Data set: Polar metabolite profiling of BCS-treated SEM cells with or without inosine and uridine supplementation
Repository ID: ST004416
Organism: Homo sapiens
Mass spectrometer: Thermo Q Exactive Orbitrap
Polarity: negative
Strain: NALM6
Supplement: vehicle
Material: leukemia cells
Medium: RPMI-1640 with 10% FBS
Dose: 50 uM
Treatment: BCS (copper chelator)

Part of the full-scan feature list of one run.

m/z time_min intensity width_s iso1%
217.036 7.63 4.7e5 13 -
209.990 7.63 4.0e5 14 -
293.051 7.63 3.5e5 40 -
198.983 7.63 2.8e5 16 -
234.062 7.63 2.2e5 18 -
279.072 7.63 2.0e5 18 -
321.046 7.65 1.6e6 16 -
118.052 7.65 1.4e6 17 -
175.015 7.65 1.0e6 11 -
215.057 7.65 7.6e5 9 -
201.041 7.65 6.8e5 14 -
92.928 7.65 6.2e5 18 -
244.023 7.65 6.0e5 16 -
193.025 7.65 5.6e5 13 -
181.995 7.65 5.1e5 13 -
155.036 7.65 4.7e5 15 -
231.063 7.65 3.9e5 10 -
123.063 7.65 3.8e5 14 -
165.097 7.65 2.9e5 11 -
245.007 7.65 2.3e5 10 -
364.991 7.65 2.2e5 22 -
153.020 7.65 1.8e5 13 -
201.052 7.67 1.1e6 13 -
247.046 7.67 1.1e6 30 -
228.009 7.67 6.1e5 16 -
88.988 7.67 5.7e5 32 -
148.034 7.67 4.7e5 33 -
183.007 7.67 4.3e5 21 -
237.062 7.67 3.9e5 22 -
131.025 7.67 3.5e5 10 -
293.068 7.67 3.0e5 8 -
395.064 7.67 2.8e5 26 -
308.981 7.67 2.7e5 24 -
185.005 7.67 1.9e5 10 -
211.002 7.69 1.5e6 13 -
174.965 7.69 1.5e6 8 -
160.993 7.69 9.6e5 13 -
391.088 7.69 8.8e5 11 -
319.031 7.69 6.9e5 18 -
125.026 7.69 6.2e5 28 -
369.084 7.69 5.2e5 11 -
401.057 7.69 5.1e5 16 -
263.041 7.69 4.4e5 30 -
275.041 7.69 4.1e5 34 -
329.072 7.69 3.2e5 10 -
423.058 7.69 2.7e5 20 -
112.014 7.69 2.6e5 20 -
163.062 7.69 2.1e5 11 -
207.052 7.69 1.9e5 13 -
226.013 7.71 1.7e6 23 -
357.067 7.71 1.6e6 8 -
278.998 7.71 1.5e6 11 -
390.036 7.71 1.2e6 25 -
235.046 7.71 1.2e6 23 -
195.812 7.71 1.2e6 17 -
175.089 7.71 1.1e6 5 -
75.009 7.71 8.3e5 7 -
334.076 7.71 8.1e5 41 -
160.843 7.71 7.8e5 11 -
86.001 7.71 7.1e5 7 -
162.840 7.71 6.8e5 16 -
382.965 7.71 6.4e5 18 -
124.989 7.71 5.4e5 15 -
134.866 7.71 5.3e5 38 -
380.064 7.71 5.2e5 20 -
178.033 7.71 5.0e5 8 -
191.037 7.71 4.7e5 7 -
327.057 7.71 4.6e5 17 -
269.014 7.71 4.5e5 10 -
134.896 7.71 4.0e5 11 -
201.018 7.71 3.2e5 16 -
363.074 7.71 2.8e5 6 -
562.954 7.71 2.1e5 8 -
117.009 7.71 1.8e5 15 -
383.064 7.73 1.4e6 20 19
174.963 7.73 9.9e5 9 -
382.067 7.73 4.3e5 20 -
152.997 7.73 3.2e5 25 -
164.984 7.73 3.0e5 9 -
578.948 7.73 2.9e5 16 -
193.036 7.73 2.7e5 17 -
216.037 7.73 2.5e5 17 -
469.101 7.73 2.4e5 13 -
242.991 7.73 2.3e5 9 -
233.067 7.75 4.5e5 29 -
223.000 7.75 4.1e5 15 -
451.090 7.75 3.4e5 14 -
382.080 7.75 2.4e5 17 -
246.057 7.75 2.0e5 18 -
499.093 7.75 1.3e5 10 -
348.062 7.77 1.1e6 24 -
175.086 7.77 9.1e5 13 -
249.062 7.77 3.8e5 18 -
495.079 7.77 2.9e5 16 -
576.031 7.77 2.9e5 14 -
410.960 7.77 2.3e5 17 -
137.026 7.77 2.0e5 10 -
124.000 7.77 2.0e5 20 -
260.992 7.77 1.7e5 17 -
256.096 7.77 1.6e5 15 -
439.090 7.79 5.5e5 12 20
381.084 7.79 4.7e5 21 -
477.069 7.79 2.6e5 12 -
212.974 7.79 1.6e5 12 -
335.079 7.79 1.3e5 13 -
145.052 7.79 1.3e5 16 -
346.056 7.80 1.2e6 16 -
270.946 7.80 3.3e5 9 -
497.095 7.80 2.0e5 10 -
393.981 7.80 1.2e5 15 -
402.014 7.82 1.0e6 9 -
212.003 7.82 6.0e5 12 -
332.076 7.82 5.0e5 37 -
272.089 7.82 4.1e5 36 -
448.019 7.82 2.8e5 7 -
291.072 7.82 2.2e5 13 -
137.008 7.82 1.9e5 13 -
141.982 7.82 1.9e5 20 -
85.004 7.82 1.8e5 15 -
378.073 7.82 1.8e5 7 -
135.033 7.82 1.7e5 9 -
699.085 7.82 1.7e5 12 -
181.026 7.82 1.6e5 8 -
203.057 7.82 1.4e5 12 -
430.009 7.82 1.4e5 7 -
341.062 7.82 1.2e5 14 -
432.024 7.84 5.9e5 15 -
138.016 7.84 4.0e5 10 -
224.941 7.84 2.9e5 7 -
409.079 7.84 2.6e5 10 -
272.944 7.84 2.5e5 7 -
380.052 7.84 2.1e5 15 -
226.939 7.84 2.0e5 8 -
121.013 7.84 1.9e5 8 -
130.089 7.84 1.6e5 15 -
367.070 7.84 1.6e5 9 -
421.079 7.84 1.5e5 8 -
565.945 7.84 1.3e5 14 -
165.003 7.84 1.2e5 9 -
461.074 7.86 6.6e5 16 -
419.064 7.86 4.0e5 14 -
465.069 7.86 3.2e5 17 -
254.951 7.86 2.9e5 13 -
437.074 7.86 2.7e5 25 -
92.048 7.86 2.0e5 13 -
153.032 7.86 1.6e5 13 -
320.965 7.86 1.4e5 9 -
305.032 7.86 1.3e5 12 -
483.080 7.86 1.2e5 8 -
563.949 7.88 6.8e5 18 -
256.949 7.88 2.9e5 14 -
700.079 7.88 2.1e5 14 -
86.025 7.88 1.6e5 14 -
410.102 7.88 1.3e5 6 -
407.083 7.88 1.3e5 10 -
383.985 7.90 6.6e5 13 -
698.081 7.90 5.7e5 17 -
179.057 7.90 3.2e5 16 -
181.073 7.90 1.8e5 13 -
134.048 7.90 1.5e5 13 -
453.088 7.90 1.5e5 10 -
316.991 7.90 9.5e4 7 -
540.053 7.92 1.4e6 14 17
166.055 7.92 2.7e5 16 -
389.053 7.92 2.6e5 13 -
137.037 7.92 2.2e5 13 -
264.072 7.92 1.8e5 13 -
333.027 7.92 1.7e5 12 -
184.979 7.92 1.6e5 16 -
167.990 7.92 1.3e5 12 -
129.032 7.92 1.3e5 7 -
445.043 7.94 3.4e5 13 -
417.048 7.94 3.1e5 9 -
212.076 7.94 2.4e5 14 -
229.036 7.94 1.4e5 14 -
74.025 7.94 1.2e5 12 -
167.000 7.96 5.7e5 8 -
123.010 7.96 3.4e5 14 -
109.042 7.96 2.3e5 6 -
242.177 7.96 2.3e5 15 -
377.072 7.96 2.1e5 13 -
463.054 7.96 1.8e5 5 -
118.016 7.96 1.5e5 16 -
184.992 7.96 1.1e5 10 -
81.046 7.96 9.8e4 9 -
127.053 7.98 1.5e6 8 -
335.062 7.98 9.7e5 13 -
407.063 7.98 5.3e5 22 -
295.067 7.98 3.0e5 28 -
172.026 7.98 2.1e5 17 -
411.078 7.98 1.9e5 20 -
391.068 7.98 1.9e5 14 -
303.967 7.98 9.7e4 5 -
201.022 8.00 9.0e5 18 -
449.074 8.00 8.4e5 16 14
408.059 8.00 8.0e5 28 -
203.021 8.00 7.3e5 9 -
303.465 8.00 7.0e5 8 -
165.021 8.00 5.2e5 8 -
232.984 8.00 4.6e5 15 -
390.048 8.00 4.4e5 8 -
108.013 8.00 3.6e5 9 -
333.046 8.00 3.5e5 7 -
218.068 8.00 3.2e5 5 -
428.052 8.00 2.8e5 7 -
448.078 8.00 2.4e5 14 -
126.021 8.00 2.3e5 14 -
429.048 8.02 1.1e6 11 -
346.046 8.02 8.5e5 10 -
479.084 8.02 4.4e5 12 -
251.077 8.02 3.4e5 12 -
170.010 8.02 3.2e5 22 -
98.025 8.02 2.0e5 15 -
838.139 8.03 1.1e6 10 -
86.000 8.03 8.3e5 5 -
392.052 8.03 6.6e5 10 -
146.047 8.03 3.7e5 17 -
365.036 8.05 8.2e5 9 -
386.066 8.05 6.8e5 10 -
523.074 8.05 4.2e5 7 -
363.057 8.07 1.0e6 17 -
369.056 8.07 9.7e5 11 -
176.036 8.09 1.1e6 6 -
271.004 8.13 1.5e6 22 -
175.075 8.13 1.4e6 11 -
392.064 8.13 6.2e5 8 -
515.231 8.15 6.8e5 9 -
501.216 8.19 1.0e6 33 -
73.029 8.19 1.0e6 11 -
79.957 8.19 7.9e5 14 -
139.005 8.19 6.4e5 6 -
570.998 8.21 1.6e6 30 -
499.051 8.21 8.9e5 10 -
234.992 8.21 8.5e5 16 -
125.008 8.21 6.7e5 15 -
353.993 8.23 1.6e6 10 -
88.988 8.24 5.4e5 10 -
199.983 8.26 1.6e6 64 -
393.013 8.26 1.3e6 21 -
128.008 8.26 1.0e6 19 -
311.169 8.28 1.1e6 22 -
170.010 8.28 8.5e5 9 -
409.099 8.30 1.1e6 32 -
487.200 8.30 1.0e6 17 -
175.271 8.32 1.2e6 25 -
175.967 8.32 1.1e6 31 -
174.974 8.34 1.5e6 16 -
214.986 8.34 1.2e6 14 -
212.999 8.34 1.0e6 31 -
73.029 8.36 9.4e5 17 -
395.064 8.36 8.5e5 30 -
175.316 8.38 1.2e6 9 -
353.993 8.42 9.2e5 10 -
170.010 8.42 8.3e5 29 -
84.993 8.42 6.9e5 9 -
131.047 8.44 1.4e6 18 -
389.013 8.44 1.3e6 25 -
138.987 8.44 5.5e5 13 -
157.015 8.49 1.6e6 11 -
72.993 8.49 6.7e5 33 -
102.056 8.51 1.1e6 13 -
175.059 8.53 1.3e6 7 -
173.925 8.53 8.4e5 9 -
219.052 8.53 6.2e5 9 -
374.053 8.53 5.0e5 14 -
130.016 8.53 4.4e5 23 -
185.987 8.55 8.6e5 34 -
391.087 8.55 7.5e5 11 -
344.060 8.57 4.9e5 6 -
365.036 8.57 4.1e5 13 -
489.069 8.59 8.5e5 29 -
407.063 8.59 7.6e5 11 -
152.990 8.61 8.1e5 36 -
249.025 8.61 5.9e5 11 -
176.023 8.61 5.4e5 15 -
106.997 8.61 4.0e5 10 -
390.081 8.63 1.6e6 11 -
247.046 8.63 1.0e6 17 -
507.079 8.63 8.5e5 21 -
334.076 8.63 5.8e5 11 -
619.098 8.63 5.0e5 24 -
390.048 8.63 4.4e5 10 -
461.074 8.65 1.6e6 30 -
74.025 8.65 1.3e6 13 -
124.000 8.65 9.3e5 26 -
104.036 8.65 8.9e5 14 -
350.048 8.65 5.5e5 11 -
166.015 8.65 5.2e5 15 -
451.090 8.65 3.9e5 14 -
394.951 8.65 3.3e5 9 -
309.019 8.67 1.5e6 13 -
88.988 8.67 6.6e5 70 -
525.036 8.67 6.4e5 14 -
293.051 8.67 5.0e5 17 -
628.071 8.67 4.3e5 17 -
437.020 8.67 4.0e5 8 -
215.978 8.67 3.4e5 32 -
137.026 8.67 3.1e5 6 -
396.998 8.68 1.4e6 13 -
261.073 8.68 1.0e6 11 -
244.059 8.68 4.2e5 23 -
396.971 8.68 3.8e5 11 -
132.869 8.68 3.1e5 7 -
393.036 8.68 3.1e5 10 -
161.047 8.68 2.9e5 6 -
199.991 8.68 2.9e5 15 -
175.050 8.70 9.5e5 11 -
523.074 8.70 7.6e5 29 -
78.958 8.70 5.6e5 10 -
349.059 8.70 3.2e5 21 -
324.065 8.70 2.2e5 7 -
155.994 8.72 1.3e6 16 -
251.024 8.72 8.6e5 17 -
136.042 8.72 5.5e5 50 -
226.997 8.72 5.4e5 13 -
431.077 8.72 3.8e5 7 -
112.014 8.72 3.3e5 7 -
98.025 8.72 3.2e5 21 -
112.005 8.72 2.3e5 25 -
132.032 8.74 1.0e6 15 -
137.042 8.74 6.4e5 16 -
300.048 8.74 3.3e5 13 -
322.980 8.74 2.7e5 17 -
393.067 8.74 2.4e5 10 -
369.021 8.76 9.2e5 17 -
197.008 8.76 6.3e5 28 -
607.939 8.76 3.0e5 22 -
370.985 8.76 3.0e5 15 -
88.040 8.76 2.6e5 21 -
569.013 8.78 1.4e6 9 21
248.984 8.78 6.0e5 13 -
678.076 8.78 4.5e5 10 -
320.063 8.78 3.1e5 30 -
153.020 8.78 2.5e5 8 -
697.054 8.78 2.3e5 17 -
276.987 8.78 1.6e5 8 -
78.959 8.80 1.5e6 15 -
296.021 8.80 4.1e5 10 -
515.231 8.80 3.2e5 24 -
425.016 8.80 2.3e5 15 -
401.990 8.80 2.2e5 10 -
355.024 8.82 1.6e6 14 13
335.062 8.82 7.2e5 14 -
169.015 8.82 5.4e5 31 -
139.995 8.82 2.6e5 14 -
488.073 8.82 2.5e5 12 -
412.064 8.82 2.2e5 10 -
363.057 8.84 8.6e5 14 -
371.019 8.84 4.2e5 10 -
365.002 8.84 2.4e5 14 -
159.031 8.84 2.4e5 15 -
308.981 8.84 1.9e5 20 -
175.077 8.84 1.9e5 10 -
389.053 8.84 1.8e5 16 -
309.046 8.84 1.3e5 23 -
89.024 8.86 1.5e6 20 -
453.088 8.86 5.6e5 29 -
291.083 8.86 3.1e5 15 -
326.188 8.86 2.7e5 18 -
493.063 8.86 2.5e5 20 -
388.995 8.86 2.1e5 15 -
175.059 8.86 2.0e5 12 -
96.977 8.86 1.9e5 8 -
273.006 8.86 1.7e5 20 -
96.009 8.86 1.7e5 17 -
477.069 8.88 7.1e5 21 -
460.078 8.88 5.2e5 12 -
354.028 8.88 3.6e5 13 -
102.020 8.88 2.1e5 31 -
229.012 8.90 3.5e5 10 -
205.036 8.90 3.3e5 18 -
157.125 8.90 3.2e5 24 -
437.020 8.90 2.1e5 7 -
203.021 8.90 1.9e5 18 -
297.083 8.90 1.5e5 16 -
345.058 8.90 1.3e5 6 -
467.084 8.91 2.8e5 16 -
297.153 8.91 2.6e5 14 -
487.098 8.91 2.3e5 16 -
263.041 8.91 2.1e5 20 -
178.993 8.91 2.1e5 37 -
329.052 8.91 1.6e5 24 -
494.082 8.93 3.4e5 20 -
297.883 8.93 2.1e5 15 -
137.026 8.93 2.0e5 39 -
152.997 8.93 1.9e5 10 -
151.995 8.93 1.8e5 9 -
71.014 8.95 1.2e6 13 -
110.026 8.95 1.1e6 113 -
175.090 8.95 8.7e5 7 -
278.998 8.95 5.7e5 29 -
339.200 8.95 4.8e5 44 33
175.044 8.95 4.7e5 10 -
175.049 8.95 3.9e5 16 -
389.033 8.95 3.4e5 24 -
405.047 8.95 3.4e5 14 -
397.964 8.95 3.3e5 9 -
423.078 8.95 3.3e5 16 -
200.026 8.95 3.2e5 14 -
307.988 8.95 3.0e5 36 -
